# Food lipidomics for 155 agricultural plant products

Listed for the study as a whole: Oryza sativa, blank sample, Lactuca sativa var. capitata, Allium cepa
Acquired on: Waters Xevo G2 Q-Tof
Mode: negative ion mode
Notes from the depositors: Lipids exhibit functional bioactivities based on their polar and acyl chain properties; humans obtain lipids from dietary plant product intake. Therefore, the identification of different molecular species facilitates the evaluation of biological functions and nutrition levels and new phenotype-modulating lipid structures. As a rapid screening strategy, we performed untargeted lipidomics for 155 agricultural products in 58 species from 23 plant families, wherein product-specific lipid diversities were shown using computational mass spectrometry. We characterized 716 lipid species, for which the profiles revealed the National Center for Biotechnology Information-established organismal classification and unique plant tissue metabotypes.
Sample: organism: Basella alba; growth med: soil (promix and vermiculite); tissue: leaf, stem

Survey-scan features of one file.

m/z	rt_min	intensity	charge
1071.716	5.87	3.5e2	-
1007.744	5.88	3.5e2	-
1097.732	5.88	3.3e2	-
101.933	5.88	2.6e2	-
121.041	5.88	2.5e2	-
199.806	5.88	2.5e2	-
822.567	5.88	2.1e2	-
849.624	5.88	5.7e2	-
729.653	5.88	3.5e2	-
826.628	5.88	2.7e2	-
894.660	5.88	3.9e2	-
1003.756	5.88	3.7e2	-
746.637	5.88	3.3e2	-
698.637	5.88	3.2e2	-
855.664	5.88	3.1e2	-
697.477	5.88	3.0e2	-
1096.733	5.89	4.5e2	-
893.629	5.89	2.9e2	-
860.644	5.89	6.1e2	-
813.616	5.90	5.3e2	-
952.719	5.90	4.3e2	-
718.613	5.90	4.2e2	-
134.035	5.90	2.5e2	-
695.482	5.90	4.2e2	-
898.659	5.90	4.1e2	1
888.641	5.90	4.0e2	-
876.664	5.90	2.8e2	-
848.626	5.91	7.3e2	-
670.458	5.91	4.1e2	-
682.637	5.91	3.7e2	-
855.647	5.91	3.6e2	-
827.647	5.91	2.8e2	-
159.976	5.91	2.3e2	-
868.613	5.91	7.5e2	1
693.450	5.91	4.6e2	-
144.882	5.91	3.9e2	-
543.443	5.91	2.8e2	-
485.284	5.91	2.3e2	-
745.634	5.92	6.5e2	-
671.474	5.92	6.4e2	1
953.515	5.93	3.9e2	-
850.619	5.93	3.6e2	-
195.812	5.93	4.4e2	-
136.051	5.93	2.5e2	-
697.486	5.93	2.3e2	-
843.631	5.93	2.3e2	-
740.633	5.94	3.8e2	-
797.585	5.94	2.1e2	-
875.649	5.95	5.3e2	-
691.438	5.95	5.1e2	-
781.614	5.95	3.6e2	-
1055.748	5.96	4.9e2	-
762.594	5.97	5.4e2	-
1057.755	5.97	2.8e2	-
732.445	5.97	2.3e2	-
159.976	5.97	2.3e2	-
876.636	5.97	7.7e2	-
875.639	5.97	7.6e2	-
740.648	5.97	6.7e2	-
195.810	5.97	5.6e2	-
557.452	5.97	2.8e2	-
779.610	5.97	2.6e2	-
664.631	5.98	6.4e2	-
827.627	5.98	4.5e2	-
758.639	5.98	3.5e2	-
1100.740	5.98	2.5e2	-
692.444	5.98	2.1e2	-
763.608	5.98	3.0e2	-
695.470	5.99	5.1e2	1
134.895	5.99	3.6e2	-
730.614	5.99	3.2e2	-
802.558	5.99	2.3e2	-
830.605	6.00	5.2e2	-
979.752	6.00	4.9e2	-
902.659	6.00	3.8e2	-
1081.766	6.00	3.2e2	1
199.808	6.00	2.8e2	-
134.036	6.00	2.8e2	-
1087.761	6.01	6.8e2	-
881.669	6.01	6.1e2	-
863.637	6.01	4.2e2	-
848.598	6.01	2.6e2	-
1101.768	6.01	2.6e2	-
1050.744	6.01	2.4e2	-
811.617	6.01	2.2e2	-
838.629	6.01	5.7e2	1
938.549	6.01	4.6e2	-
913.680	6.01	3.3e2	-
650.505	6.01	2.8e2	-
106.042	6.01	2.6e2	-
1089.741	6.02	6.3e2	-
835.622	6.02	4.0e2	1
1116.745	6.02	2.5e2	-
926.695	6.04	4.6e2	-
927.673	6.04	2.2e2	-
983.734	6.06	5.9e2	-
849.622	6.06	4.7e2	-
299.204	6.06	4.7e2	-
890.632	6.06	2.9e2	-
800.625	6.06	2.7e2	-
322.718	6.06	2.2e2	-
894.622	6.07	4.3e2	-
107.025	6.07	3.1e2	-
974.581	6.07	2.8e2	-
1092.748	6.11	3.5e2	-
1066.735	6.11	3.0e2	-
900.712	6.13	4.2e2	-
917.668	6.13	3.3e2	1
751.664	6.13	2.7e2	-
730.652	6.14	5.7e2	-
864.635	6.14	2.5e2	-
1081.758	6.15	3.5e2	-
937.545	6.16	7.0e2	-
852.652	6.18	3.8e2	-
573.475	6.18	3.6e2	-
691.429	6.18	3.2e2	-
877.661	6.19	6.0e2	1
714.625	6.20	5.9e2	-
742.632	6.20	3.9e2	-
142.883	6.20	3.3e2	-
716.609	6.20	2.1e2	-
895.669	6.21	7.0e2	-
772.656	6.21	6.1e2	-
806.628	6.21	2.6e2	-
905.670	6.21	2.3e2	-
744.628	6.21	6.9e2	1
709.653	6.21	3.6e2	-
771.652	6.22	7.6e2	-
916.693	6.22	5.3e2	-
708.660	6.22	4.3e2	-
931.679	6.22	2.9e2	-
890.663	6.22	2.6e2	-
896.679	6.23	5.3e2	-
300.207	6.23	2.2e2	-
197.804	6.25	3.8e2	-
930.704	6.25	2.8e2	-
904.663	6.25	6.4e2	-
670.442	6.25	4.0e2	-
963.645	6.25	3.3e2	-
1094.754	6.25	2.9e2	-
1130.704	6.25	2.1e2	-
853.658	6.26	5.9e2	-
939.568	6.26	2.7e2	-
900.686	6.26	4.9e2	-
1025.657	6.26	2.8e2	-
913.700	6.28	5.4e2	-
195.815	6.28	3.1e2	-
952.709	6.28	2.4e2	-
1093.743	6.29	6.4e2	-
959.736	6.29	2.5e2	-
587.502	6.29	2.3e2	-
924.687	6.30	2.1e2	-
1118.778	6.32	5.1e2	1
197.811	6.32	4.5e2	-
985.749	6.32	3.4e2	-
827.656	6.32	3.0e2	-
106.040	6.32	2.6e2	-
980.780	6.32	2.2e2	-
586.497	6.33	4.1e2	-
963.612	6.33	2.7e2	-
842.657	6.34	4.5e2	-
869.554	6.34	3.8e2	-
1089.762	6.34	3.4e2	-
134.036	6.35	2.7e2	-
926.694	6.35	2.1e2	-
180.840	6.36	6.5e2	-
573.490	6.36	5.6e2	1
696.475	6.36	3.5e2	-
320.717	6.36	2.2e2	-
896.636	6.36	5.0e2	-
884.643	6.36	4.6e2	-
939.550	6.36	3.0e2	-
1442.935	6.36	2.7e2	-
1031.776	6.36	2.1e2	-
726.668	6.37	6.5e2	-
523.515	6.37	3.6e2	1
572.472	6.37	3.1e2	-
979.746	6.37	2.9e2	-
982.673	6.37	2.4e2	-
891.634	6.37	2.3e2	-
159.980	6.37	2.7e2	-
144.920	6.38	5.5e2	-
1074.744	6.38	4.1e2	-
531.412	6.38	5.9e2	-
1059.765	6.38	5.0e2	-
773.657	6.38	4.6e2	-
888.676	6.38	4.0e2	-
1006.788	6.38	3.4e2	-
928.575	6.38	3.3e2	-
929.695	6.38	6.0e2	-
916.677	6.38	5.7e2	-
743.654	6.38	5.4e2	-
930.684	6.38	2.8e2	-
746.647	6.38	2.5e2	-
904.675	6.39	5.2e2	-
727.670	6.39	4.2e2	-
672.479	6.39	3.3e2	-
932.678	6.39	3.0e2	-
695.477	6.40	3.8e2	1
113.030	6.40	2.6e2	-
